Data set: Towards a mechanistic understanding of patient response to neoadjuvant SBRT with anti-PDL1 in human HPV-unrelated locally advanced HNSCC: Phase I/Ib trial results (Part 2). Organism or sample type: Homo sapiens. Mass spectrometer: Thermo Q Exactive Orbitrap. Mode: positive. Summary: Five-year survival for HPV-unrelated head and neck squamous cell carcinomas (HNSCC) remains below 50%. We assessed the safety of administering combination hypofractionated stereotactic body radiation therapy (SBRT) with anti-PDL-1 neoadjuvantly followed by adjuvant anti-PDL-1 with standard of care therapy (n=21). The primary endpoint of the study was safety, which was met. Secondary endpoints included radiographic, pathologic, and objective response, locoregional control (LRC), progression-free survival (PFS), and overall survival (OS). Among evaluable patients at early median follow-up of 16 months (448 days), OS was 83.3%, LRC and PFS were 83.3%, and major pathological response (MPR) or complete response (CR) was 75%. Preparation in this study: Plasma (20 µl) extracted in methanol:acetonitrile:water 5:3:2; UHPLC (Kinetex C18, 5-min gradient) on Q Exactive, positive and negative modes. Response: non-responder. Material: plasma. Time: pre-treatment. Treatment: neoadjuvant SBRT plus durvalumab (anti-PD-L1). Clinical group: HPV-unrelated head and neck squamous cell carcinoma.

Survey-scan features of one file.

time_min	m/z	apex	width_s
0.65	352.897	9.9e6	1
0.65	420.884	7.5e6	1
0.65	284.910	3.6e6	1
0.65	232.896	3.4e6	1
0.65	148.935	3.0e6	1
0.65	354.894	2.9e6	1
0.65	422.881	2.3e6	1
0.65	286.907	1.1e6	1
0.65	255.978	4.7e5	1
0.66	206.894	7.0e6	1
0.66	208.891	4.5e6	1
0.66	264.852	2.2e6	1
0.66	96.922	2.0e6	2
0.66	266.849	2.0e6	1
0.66	134.019	1.6e6	1
0.66	268.846	5.9e5	1
0.66	104.107	4.1e7	1
0.66	80.948	3.4e7	2
0.66	90.055	1.9e7	1
0.66	147.076	1.5e7	3
0.66	82.945	1.3e7	2
0.66	191.040	9.2e6	2
0.66	256.820	8.4e6	1
0.66	169.058	7.6e6	1
0.66	254.823	6.8e6	1
0.66	138.906	5.9e6	2
0.66	120.065	4.7e6	1
0.66	258.817	4.3e6	1
0.66	140.903	3.9e6	2
0.66	314.779	3.1e6	1
0.66	372.737	2.7e6	1
0.66	219.026	2.6e6	2
0.66	164.029	2.3e6	2
0.66	225.034	2.1e6	1
0.66	374.734	2.0e6	1
0.66	312.782	1.9e6	1
0.66	316.776	1.9e6	1
0.66	430.696	1.6e6	1
0.66	164.930	1.6e6	3
0.66	432.693	1.5e6	1
0.66	370.740	1.5e6	1
0.66	80.049	1.5e6	1
0.66	248.998	1.2e6	1
0.66	140.068	1.1e6	4
0.66	198.085	1.0e6	1
0.66	176.103	9.6e5	3
0.66	151.048	9.6e5	2
0.66	260.814	9.2e5	1
0.66	434.690	8.5e5	1
0.66	118.061	8.3e5	1
0.66	169.986	7.8e5	2
0.66	102.055	7.7e5	1
0.66	150.014	7.5e5	2
0.66	366.913	6.6e5	1
0.66	272.794	6.4e5	1
0.66	308.954	6.2e5	1
0.66	142.901	6.2e5	2
0.66	106.050	6.2e5	3
0.66	98.919	6.2e5	2
0.66	177.025	6.1e5	2
0.66	152.032	5.2e5	2
0.66	270.797	4.9e5	1
0.66	220.066	4.9e5	2
0.67	162.112	1.9e8	1
0.67	203.052	1.0e8	2
0.67	114.066	3.4e7	1
0.67	383.115	9.6e6	1
0.67	196.865	5.4e6	1
0.67	198.862	4.9e6	1
0.67	318.969	4.5e6	1
0.67	76.076	4.2e6	1
0.67	261.011	4.0e6	1
0.67	244.079	3.7e6	1
0.67	136.048	2.9e6	1
0.67	320.966	2.8e6	1
0.67	376.928	2.6e6	1
0.67	378.925	2.5e6	1
0.67	94.065	2.2e6	1
0.67	494.842	1.8e6	1
0.67	148.060	1.6e6	3
0.67	200.859	1.5e6	1
0.67	263.007	1.1e6	1
0.67	205.068	1.1e6	1
0.67	306.957	1.0e6	1
0.67	142.948	9.7e5	2
0.67	163.110	6.4e5	1
0.67	192.024	6.0e5	1
0.67	436.883	5.2e5	2
0.67	214.006	4.8e5	1
0.67	132.077	1.4e7	1
0.67	74.060	7.0e6	2
0.67	129.066	4.2e6	2
0.67	146.117	3.9e6	1
0.67	126.895	1.9e6	1
0.67	124.897	1.9e6	1
0.67	74.096	1.9e6	2
0.67	364.916	7.5e5	1
0.67	198.097	6.5e5	2
0.68	138.055	1.5e7	1
0.68	116.070	9.0e7	1
